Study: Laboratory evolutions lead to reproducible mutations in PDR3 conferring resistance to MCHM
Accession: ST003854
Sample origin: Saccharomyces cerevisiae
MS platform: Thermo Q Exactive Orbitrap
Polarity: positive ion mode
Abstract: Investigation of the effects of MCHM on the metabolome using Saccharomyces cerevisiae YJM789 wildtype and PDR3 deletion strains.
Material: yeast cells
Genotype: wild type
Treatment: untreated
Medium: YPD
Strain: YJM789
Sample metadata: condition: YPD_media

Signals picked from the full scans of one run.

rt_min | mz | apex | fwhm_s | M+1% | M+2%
1.62 | 214.841 | 3.0e5 | 9 | - | -
1.62 | 80.000 | 2.1e5 | 6 | - | -
1.62 | 223.876 | 1.9e5 | 8 | - | -
1.62 | 261.074 | 1.9e5 | 11 | - | -
1.62 | 79.994 | 1.8e5 | 5 | - | -
1.62 | 367.152 | 1.4e5 | 8 | - | -
1.62 | 298.802 | 1.3e5 | 6 | - | -
1.62 | 311.126 | 1.2e5 | 10 | - | -
1.63 | 123.044 | 2.0e6 | 3 | - | -
1.63 | 357.240 | 1.3e6 | 13 | - | -
1.63 | 147.044 | 6.8e5 | 3 | - | -
1.63 | 242.019 | 6.5e5 | 3 | - | -
1.63 | 119.050 | 6.4e5 | 3 | - | -
1.63 | 262.119 | 6.4e5 | 3 | - | -
1.63 | 289.141 | 3.1e5 | 11 | - | -
1.63 | 79.980 | 2.8e5 | 8 | - | -
1.63 | 387.271 | 2.0e5 | 3 | - | -
1.63 | 459.308 | 9.5e4 | 9 | - | -
1.63 | 359.239 | 7.9e4 | 4 | - | -
1.64 | 176.071 | 1.9e6 | 3 | - | -
1.64 | 251.151 | 1.7e6 | 4 | 14 | -
1.64 | 360.213 | 1.1e6 | 3 | - | -
1.64 | 86.061 | 1.0e6 | 5 | - | -
1.64 | 154.098 | 8.0e5 | 2 | - | -
1.64 | 130.065 | 6.3e5 | 3 | - | -
1.64 | 384.011 | 5.7e5 | 4 | - | -
1.64 | 421.967 | 2.8e5 | 3 | - | -
1.64 | 368.016 | 1.6e5 | 4 | - | -
1.64 | 489.933 | 1.3e5 | 3 | - | -
1.64 | 352.816 | 1.0e5 | 5 | - | -
1.66 | 334.981 | 2.0e6 | 3 | - | -
1.66 | 330.060 | 1.3e6 | 6 | 10 | -
1.66 | 279.134 | 1.3e6 | 3 | - | -
1.66 | 577.275 | 1.2e6 | 3 | - | -
1.66 | 346.055 | 1.2e6 | 6 | - | -
1.66 | 615.231 | 9.4e5 | 3 | - | -
1.66 | 310.117 | 7.6e5 | 3 | - | -
1.66 | 157.097 | 7.3e5 | 4 | - | -
1.66 | 336.072 | 5.3e5 | 3 | - | -
1.66 | 295.129 | 5.1e5 | 4 | - | -
1.66 | 337.056 | 4.5e5 | 3 | - | -
1.66 | 345.213 | 3.4e5 | 3 | - | -
1.66 | 122.027 | 3.0e5 | 3 | - | -
1.66 | 189.053 | 2.8e5 | 11 | - | -
1.66 | 190.013 | 1.9e5 | 5 | - | -
1.66 | 283.094 | 9.2e4 | 6 | - | -
1.67 | 281.113 | 2.2e6 | 3 | - | -
1.67 | 346.198 | 2.1e6 | 4 | - | -
1.67 | 117.103 | 1.8e6 | 3 | - | -
1.67 | 174.887 | 1.6e6 | 10 | - | -
1.67 | 298.117 | 1.5e6 | 4 | - | -
1.67 | 256.082 | 8.2e5 | 2 | - | -
1.67 | 207.080 | 7.9e5 | 3 | - | -
1.67 | 148.097 | 5.8e5 | 4 | - | -
1.67 | 318.203 | 4.6e5 | 3 | - | -
1.67 | 344.182 | 3.9e5 | 5 | - | -
1.67 | 100.076 | 3.8e5 | 5 | - | -
1.67 | 323.041 | 3.8e5 | 4 | - | -
1.67 | 124.040 | 3.3e5 | 6 | - | -
1.67 | 109.023 | 2.8e5 | 9 | - | -
1.67 | 176.885 | 2.4e5 | 7 | - | -
1.67 | 223.989 | 2.2e5 | 10 | - | -
1.67 | 327.121 | 2.1e5 | 11 | - | -
1.67 | 371.219 | 2.0e5 | 11 | - | -
1.67 | 201.124 | 1.9e5 | 6 | - | -
1.67 | 297.110 | 1.8e5 | 10 | - | -
1.67 | 231.100 | 1.7e5 | 9 | - | -
1.67 | 83.070 | 1.5e5 | 14 | - | -
1.67 | 442.266 | 1.5e5 | 3 | - | -
1.67 | 313.105 | 1.3e5 | 7 | - | -
1.67 | 152.057 | 1.2e5 | 6 | - | -
1.67 | 141.139 | 9.2e4 | 6 | - | -
1.67 | 143.155 | 7.0e4 | 5 | - | -
1.68 | 165.114 | 9.5e5 | 5 | - | -
1.68 | 159.124 | 9.5e5 | 2 | - | -
1.68 | 357.214 | 8.2e5 | 3 | - | -
1.68 | 227.139 | 7.9e5 | 3 | - | -
1.68 | 128.082 | 6.9e5 | 4 | - | -
1.68 | 395.169 | 4.4e5 | 3 | - | -
1.68 | 311.148 | 3.5e5 | 2 | - | -
1.68 | 401.157 | 2.1e5 | 4 | - | -
1.68 | 595.361 | 1.9e5 | 9 | - | -
1.68 | 196.869 | 1.7e5 | 6 | - | -
1.68 | 127.098 | 1.7e5 | 9 | - | -
1.68 | 61.042 | 1.7e5 | 8 | - | -
1.68 | 386.275 | 1.2e5 | 9 | - | -
1.68 | 180.990 | 1.1e5 | 6 | - | -
1.70 | 213.124 | 2.2e6 | 4 | - | -
1.70 | 237.087 | 1.3e6 | 5 | - | -
1.70 | 369.154 | 8.2e5 | 3 | - | -
1.70 | 453.168 | 7.9e5 | 14 | - | -
1.70 | 257.150 | 4.4e5 | 2 | - | -
1.70 | 345.131 | 3.0e5 | 5 | - | -
1.70 | 585.356 | 2.3e5 | 3 | - | -
1.70 | 359.229 | 2.1e5 | 11 | - | -
1.70 | 140.011 | 1.6e5 | 9 | - | -
1.70 | 413.194 | 1.5e5 | 12 | - | -
1.70 | 397.162 | 1.3e5 | 10 | - | -
1.71 | 90.053 | 2.2e6 | 6 | - | -
1.71 | 230.114 | 1.6e6 | 3 | - | -
